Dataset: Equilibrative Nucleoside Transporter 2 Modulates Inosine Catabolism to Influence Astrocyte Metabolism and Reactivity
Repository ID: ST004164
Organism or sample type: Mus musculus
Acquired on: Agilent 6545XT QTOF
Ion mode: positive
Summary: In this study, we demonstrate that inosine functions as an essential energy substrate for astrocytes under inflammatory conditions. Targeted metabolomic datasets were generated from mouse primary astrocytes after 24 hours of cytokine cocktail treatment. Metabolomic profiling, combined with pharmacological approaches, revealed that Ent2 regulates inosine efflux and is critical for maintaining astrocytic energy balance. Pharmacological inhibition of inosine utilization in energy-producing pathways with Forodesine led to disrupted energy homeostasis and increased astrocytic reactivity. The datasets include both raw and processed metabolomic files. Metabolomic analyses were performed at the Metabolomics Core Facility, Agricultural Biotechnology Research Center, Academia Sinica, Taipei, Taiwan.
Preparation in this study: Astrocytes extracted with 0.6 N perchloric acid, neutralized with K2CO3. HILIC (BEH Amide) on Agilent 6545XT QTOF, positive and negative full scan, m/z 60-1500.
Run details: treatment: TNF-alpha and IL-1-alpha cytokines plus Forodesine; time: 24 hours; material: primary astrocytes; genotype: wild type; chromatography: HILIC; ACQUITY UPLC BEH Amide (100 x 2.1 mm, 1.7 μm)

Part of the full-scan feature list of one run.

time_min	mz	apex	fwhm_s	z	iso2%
7.01	159.168	9.8e2	83	-	-
7.01	112.076	2.7e2	4	-	-
7.02	143.089	4.8e2	9	-	-
7.02	725.003	4.2e2	3	3	-
7.03	216.226	1.4e3	62	-	-
7.03	187.143	7.7e2	9	-	-
7.03	96.080	7.0e2	98	-	-
7.04	79.054	3.9e2	8	-	-
7.04	152.070	3.8e2	22	-	-
7.04	250.987	3.5e2	6	-	-
7.04	790.065	3.2e2	3	-	-
7.04	165.053	3.0e2	5	-	-
7.05	142.142	4.1e2	62	-	-
7.06	258.181	3.3e2	4	-	-
7.06	153.091	3.1e2	18	-	-
7.08	58.065	1.1e3	83	-	-
7.08	124.077	4.1e2	5	-	-
7.09	107.086	2.6e2	4	-	-
7.09	199.132	4.8e2	9	-	-
7.11	119.087	2.7e2	4	-	-
7.12	789.883	4.0e2	7	-	-
7.13	263.170	8.6e2	22	-	-
7.14	179.128	4.9e2	8	-	-
7.14	105.954	3.6e2	12	-	-
7.14	128.125	3.6e2	4	-	-
7.14	139.075	3.4e2	5	-	-
7.15	221.124	3.3e2	8	-	-
7.16	230.131	5.8e2	24	-	-
7.16	127.074	3.4e2	13	-	-
7.16	123.055	2.5e2	3	-	-
7.17	174.077	4.3e2	19	-	-
7.17	790.247	3.7e2	13	-	-
7.17	155.069	3.3e2	15	-	-
7.17	124.077	2.5e2	4	-	-
7.18	244.147	9.8e2	18	-	-
7.19	847.258	3.6e2	3	-	-
7.19	79.054	3.5e2	12	-	-
7.19	726.361	7.3e2	3	-	-
7.19	130.141	6.7e2	63	-	-
7.19	726.222	4.4e2	4	-	-
7.19	172.181	3.4e2	15	-	-
7.19	130.123	3.1e2	3	-	-
7.20	726.650	4.7e2	3	-	-
7.20	847.422	4.7e2	4	-	-
7.20	212.094	3.1e2	2	-	-
7.21	142.031	1.1e3	20	-	-
7.21	726.365	6.7e2	5	-	-
7.21	726.509	6.5e2	3	-	-
7.21	109.064	4.5e2	12	-	-
7.21	158.118	4.1e2	6	-	-
7.21	789.973	3.6e2	14	-	-
7.21	726.793	3.3e2	3	-	-
7.22	198.196	8.0e2	66	-	-
7.23	291.184	5.8e2	23	-	-
7.23	137.097	2.8e2	6	-	-
7.23	165.054	2.7e2	4	-	-
7.23	359.122	2.6e2	6	-	-
7.24	111.080	5.5e2	25	-	-
7.25	239.113	7.5e2	10	-	-
7.25	103.086	5.8e2	82	-	-
7.26	128.126	4.0e2	5	-	-
7.28	125.071	3.4e2	27	-	-
7.29	153.091	3.5e2	3	-	-
7.30	122.096	3.1e2	4	-	-
7.31	105.954	4.0e2	4	-	-
7.31	195.138	2.7e2	3	-	-
7.33	137.096	2.9e2	7	-	-
7.34	79.054	3.9e2	12	-	-
7.35	128.070	3.1e2	3	-	-
7.37	201.102	9.2e2	83	-	-
7.37	180.904	3.6e2	3	-	-
7.37	127.074	3.3e2	5	-	-
7.39	101.060	4.5e2	48	-	-
7.39	260.196	3.0e2	7	-	-
7.40	218.185	3.5e2	16	-	-
7.40	359.123	2.7e2	6	-	-
7.40	108.080	2.5e2	5	-	-
7.41	153.091	3.5e2	10	-	-
7.41	122.096	2.5e2	4	-	-
7.42	232.165	4.4e2	6	-	-
7.43	172.180	3.1e2	6	-	-
7.43	100.075	3.1e2	3	-	-
7.43	105.954	3.0e2	4	-	-
7.43	130.085	3.0e2	7	-	-
7.43	706.369	1.1e3	3	-	-
7.44	706.082	1.4e3	3	-	-
7.44	706.225	1.1e3	4	-	-
7.44	823.594	1.0e3	4	3	-
7.44	618.073	9.2e2	4	-	-
7.44	617.948	9.1e2	4	-	-
7.44	988.311	8.7e2	4	-	-
7.44	618.199	8.1e2	4	-	-
7.44	823.426	7.0e2	5	3	-
7.44	987.909	6.6e2	4	-	-
7.44	706.511	6.4e2	4	-	-
7.45	705.938	1.1e3	3	-	-
7.45	988.110	1.1e3	3	-	-
7.45	988.511	7.4e2	3	-	-
7.45	82.914	5.2e2	345	-	-
7.45	617.822	5.2e2	4	2	-
7.45	988.714	3.7e2	2	-	-
7.46	112.077	2.7e2	6	-	-
7.47	84.045	2.9e2	3	-	-
7.49	104.071	1.1e3	32	-	-
7.50	77.038	5.2e2	10	-	-
7.50	299.206	4.1e2	6	-	-
7.50	142.142	3.8e2	7	-	-
7.50	152.070	3.1e2	6	-	-
7.51	437.096	3.6e2	27	-	-
7.51	172.180	3.4e2	5	-	-
7.53	153.138	3.6e2	5	-	-
7.53	127.074	3.4e2	7	-	-
7.53	125.071	3.3e2	8	-	-
7.54	180.904	2.8e2	8	-	-
7.55	122.081	1.4e3	42	-	-
7.55	212.094	3.9e2	15	-	-
7.55	250.986	3.3e2	10	-	-
7.56	109.064	5.3e2	16	-	-
7.56	180.998	3.4e2	10	-	-
7.57	359.123	3.5e2	26	-	-
7.59	624.192	1.4e3	4	-	-
7.59	1005.893	1.2e3	4	-	-
7.59	624.317	1.2e3	4	-	-
7.59	1005.493	1.1e3	4	1	-
7.59	1005.290	9.4e2	4	-	-
7.59	840.916	9.2e2	4	3	-
7.59	1014.296	8.0e2	3	-	-
7.59	718.642	6.9e2	4	-	-
7.59	716.071	6.7e2	5	-	-
7.59	858.079	6.0e2	4	-	-
7.59	1029.490	5.9e2	3	-	-
7.59	1034.893	5.7e2	3	-	-
7.59	715.068	5.6e2	3	-	-
7.59	844.915	5.0e2	3	3	-
7.59	835.748	5.0e2	3	-	-
7.59	869.751	4.9e2	3	-	-
7.59	840.746	4.7e2	3	-	-
7.59	739.498	4.7e2	2	-	-
7.59	1018.492	4.5e2	2	-	-
7.59	869.919	3.5e2	2	-	-
7.59	746.924	2.6e2	4	-	-
7.60	721.360	1.5e3	4	-	-
7.60	713.503	1.4e3	4	-	-
7.60	1005.694	1.4e3	4	1	-
7.60	720.929	1.2e3	4	-	-
7.60	715.212	1.2e3	4	1	-
7.60	858.246	1.2e3	4	3	-
7.60	736.214	1.2e3	3	-	-
7.60	1030.093	1.2e3	3	-	-
7.60	1241.123	9.4e2	3	-	-
7.60	831.417	9.3e2	4	-	-
7.60	1030.492	9.0e2	3	-	-
7.60	1000.692	8.5e2	4	-	-
7.60	1029.691	8.1e2	4	1	-
7.60	724.644	7.8e2	5	-	-
7.60	1014.098	7.5e2	4	-	-
7.60	838.079	7.4e2	3	3	-
7.60	736.357	7.2e2	4	-	-
7.60	718.498	7.2e2	4	-	-
7.60	725.074	6.4e2	3	-	-
7.60	1246.868	6.1e2	3	2	-
7.60	730.794	6.0e2	3	-	-
7.60	730.936	5.8e2	2	-	-
7.60	1247.620	5.6e2	3	-	-
7.60	837.915	5.6e2	3	3	-
7.60	739.641	5.5e2	2	-	-
7.60	718.354	5.3e2	3	-	-
7.60	1013.294	5.3e2	4	-	-
7.60	721.645	5.2e2	4	-	-
7.60	1009.693	5.0e2	3	-	-
7.60	718.784	5.0e2	3	-	-
7.60	855.410	4.8e2	2	-	-
7.60	862.414	4.6e2	3	3	-
7.60	1026.290	4.5e2	2	-	-
7.60	1005.092	4.4e2	2	-	-
7.60	855.577	4.4e2	2	-	-
7.60	875.741	4.1e2	2	-	-
7.60	1034.490	4.1e2	2	-	-
7.60	1013.695	3.9e2	4	-	-
7.60	739.926	3.9e2	3	-	-
7.60	871.743	3.9e2	3	-	-
7.60	727.079	3.8e2	4	-	-
7.60	1022.704	3.7e2	2	-	-
7.60	714.808	3.7e2	2	-	-
7.60	852.257	2.8e2	2	2	-
7.61	841.083	1.3e3	4	3	-
7.61	736.070	1.2e3	4	-	-
7.61	1030.293	1.2e3	3	-	-
7.61	1029.892	1.2e3	4	1	-
7.61	735.926	1.1e3	4	-	-
7.61	832.419	1.1e3	4	-	-
7.61	623.941	1.1e3	5	2	-
7.61	712.787	8.9e2	6	-	-
7.61	1014.497	8.5e2	3	-	-
7.61	735.784	7.9e2	5	-	-
7.61	1247.120	7.8e2	3	-	-
7.61	724.789	7.8e2	4	-	-
7.61	862.580	7.4e2	4	3	-
7.61	1009.096	7.3e2	4	1	-
7.61	1013.897	6.5e2	3	1	-
